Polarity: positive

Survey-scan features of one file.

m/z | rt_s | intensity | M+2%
447.116 | 842 | 4.3e1 | -
747.568 | 842 | 2.5e1 | -
167.057 | 842 | 2.2e1 | -
445.122 | 843 | 9.9e1 | -
112.015 | 843 | 5.6e1 | -
101.969 | 843 | 2.1e1 | -
139.987 | 845 | 2.8e1 | -
658.517 | 847 | 6.5e1 | -
482.407 | 848 | 3.1e1 | -
145.955 | 851 | 4.1e1 | -
570.458 | 853 | 6.4e1 | -
427.375 | 855 | 2.5e1 | -
526.427 | 856 | 4.3e1 | -
482.406 | 857 | 3.6e1 | -
438.371 | 860 | 2.1e1 | -
184.987 | 861 | 3.1e1 | -
133.975 | 862 | 2.7e1 | -
655.275 | 865 | 2.1e1 | -
140.991 | 868 | 3.2e1 | -
113.966 | 870 | 2.1e1 | -
256.261 | 875 | 9.7e1 | -
111.018 | 876 | 8.7e1 | -
112.016 | 876 | 3.9e1 | -
702.530 | 880 | 2.5e1 | -
570.463 | 887 | 2.3e1 | -
184.987 | 888 | 2.4e1 | -
283.279 | 890 | 3.0e1 | -
282.278 | 891 | 8.6e1 | -
702.542 | 893 | 2.2e1 | -
526.431 | 898 | 2.5e1 | -
570.457 | 898 | 2.4e1 | -
140.993 | 900 | 2.9e1 | -
622.270 | 903 | 3.9e1 | -
113.965 | 904 | 2.7e1 | -
245.880 | 906 | 2.9e1 | -
101.010 | 907 | 3.0e1 | -
338.343 | 907 | 2.5e1 | -
658.517 | 909 | 2.5e1 | -
182.963 | 910 | 5.8e1 | -
145.955 | 910 | 3.2e1 | -
